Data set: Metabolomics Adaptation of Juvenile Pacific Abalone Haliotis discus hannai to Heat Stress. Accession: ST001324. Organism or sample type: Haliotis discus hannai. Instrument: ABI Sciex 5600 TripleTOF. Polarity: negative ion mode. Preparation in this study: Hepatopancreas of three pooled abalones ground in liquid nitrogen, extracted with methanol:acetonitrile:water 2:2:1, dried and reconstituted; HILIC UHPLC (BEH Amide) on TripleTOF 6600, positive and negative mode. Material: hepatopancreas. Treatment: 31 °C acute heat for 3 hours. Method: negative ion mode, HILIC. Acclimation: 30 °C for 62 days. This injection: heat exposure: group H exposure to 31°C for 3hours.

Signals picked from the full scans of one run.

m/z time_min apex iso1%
367.268 0.79 2.2e4 -
155.077 0.79 1.8e4 -
359.240 0.79 1.6e4 -
281.113 0.80 5.8e4 -
101.065 0.80 4.0e4 6
273.041 0.81 3.4e4 -
164.046 0.81 2.7e4 -
225.171 0.83 1.8e4 13
337.135 0.85 2.4e5 19
76.973 0.85 3.2e4 -
385.264 0.88 1.8e5 17
448.262 0.88 8.1e4 19
515.333 0.88 7.9e4 25
421.242 0.88 7.6e4 19
549.320 0.88 1.9e4 41
61.991 0.89 2.3e5 -
163.047 0.89 7.4e4 -
91.059 0.90 4.6e4 7
465.193 0.90 3.7e4 19
377.069 0.90 2.1e4 21
434.131 0.91 1.7e4 18
78.922 0.93 3.5e6 -
182.832 0.93 1.9e4 -
160.849 0.93 1.9e4 -
80.921 0.97 3.8e6 -
580.227 0.98 1.7e4 -
582.226 0.98 1.6e4 -
296.074 0.99 1.6e4 -
194.022 1.01 9.1e5 5
230.059 1.01 1.7e4 -
129.061 1.03 2.2e6 5
101.065 1.03 2.5e4 7
204.043 1.03 2.3e4 -
281.114 1.03 1.9e4 -
319.243 1.05 1.8e4 26
353.251 1.05 1.7e4 24
267.208 1.05 1.6e4 14
311.201 1.06 2.1e5 19
177.042 1.06 3.3e4 7
242.060 1.07 9.4e4 -
